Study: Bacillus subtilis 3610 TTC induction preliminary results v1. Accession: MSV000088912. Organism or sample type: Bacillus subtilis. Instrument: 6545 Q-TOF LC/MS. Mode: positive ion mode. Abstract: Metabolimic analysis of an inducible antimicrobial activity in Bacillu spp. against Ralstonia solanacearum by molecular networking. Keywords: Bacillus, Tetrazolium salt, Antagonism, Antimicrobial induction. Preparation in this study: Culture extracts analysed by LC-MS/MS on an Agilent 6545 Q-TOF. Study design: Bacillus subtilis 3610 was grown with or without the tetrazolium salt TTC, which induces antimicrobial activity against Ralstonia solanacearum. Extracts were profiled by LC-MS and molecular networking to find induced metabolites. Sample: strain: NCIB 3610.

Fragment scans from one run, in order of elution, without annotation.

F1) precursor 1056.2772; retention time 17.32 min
# vs 50-100%
371.1021 445.1221 595.4717 890.7267
# s 20-50%
355.0720 607.3940 663.4536 1056.2761
# m 5-20%
371.1291 429.0928 503.1045 519.1375 873.6965 890.7841

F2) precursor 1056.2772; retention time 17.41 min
# vs 50-100%
371.1012 445.1198 595.4731 890.7254 1056.2771
# s 20-50%
355.0687 663.4553
# m 5-20%
281.0492 371.1354 429.0878 519.1409 595.5159 607.3887 873.7008

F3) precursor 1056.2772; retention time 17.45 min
# vs 50-100%
371.1021 445.1207 595.4731 890.7255
# s 20-50%
355.0702 1056.2806
# m 5-20%
281.0498 371.1209 429.0911 445.1450 551.3264 607.3911 873.6927 890.7809

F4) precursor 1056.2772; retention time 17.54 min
# vs 50-100%
371.1021 445.1210 663.4581 1056.2766
# s 20-50%
355.0701 429.0893 607.3907
# m 5-20%
281.0507 355.0906 371.1386 371.1543 503.1082 519.1409 551.3284

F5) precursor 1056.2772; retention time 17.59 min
# vs 50-100%
355.0714 371.1020 445.1201 595.4730 890.7254 1056.2786
# s 20-50%
429.0889 873.6959
# m 5-20%
223.0648 281.0537 359.0242 371.1226 519.1391 595.5228

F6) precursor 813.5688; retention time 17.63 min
# vs 50-100%
813.5692
# m 5-20%
531.4102 535.2756 663.4550
# w 0-5%
534.2620 589.5928 664.4580 682.6017 683.6033 709.6173 710.6188 751.6260

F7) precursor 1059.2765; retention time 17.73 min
# vs 50-100%
371.1033 445.1186 1056.2720 1059.2745
# s 20-50%
355.0703 372.1019 373.0979 429.0881 430.0911 890.7277 1056.3044
# m 5-20%
297.0814 357.0646 447.1247

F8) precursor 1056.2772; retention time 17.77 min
# vs 50-100%
371.1031 445.1203 595.4743 1056.2780
# s 20-50%
355.0687 371.1165 890.7299
# m 5-20%
73.0471 223.0643 281.0509 371.1382 429.0895 519.1374 873.7022

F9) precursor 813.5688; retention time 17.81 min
# vs 50-100%
813.5694
# m 5-20%
535.2710
# w 0-5%
650.6481 668.6185 683.5984 708.6178 709.6152 710.6352 736.6451 737.6461 741.6733

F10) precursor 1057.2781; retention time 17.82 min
# vs 50-100%
371.1019 445.1215 446.1221 595.4745 890.7291 1057.2778
# s 20-50%
355.0697 356.0702 372.1013 519.1370 813.5731 873.6994 890.7659
# m 5-20%
429.0880

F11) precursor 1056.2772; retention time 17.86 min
# vs 50-100%
371.1018 595.4745 1056.2765
# s 20-50%
355.0703 445.1217 890.7266
# m 5-20%
281.0529 371.1232 371.1368 429.0938 503.1078 519.1403 873.6998 890.7853

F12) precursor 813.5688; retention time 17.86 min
# vs 50-100%
813.5692
# s 20-50%
371.1007
# m 5-20%
355.0701 445.1225 535.2707 595.4750
# w 0-5%
197.0809 281.0524 297.0829 429.0880 445.1450 519.1375 534.2731 577.5279
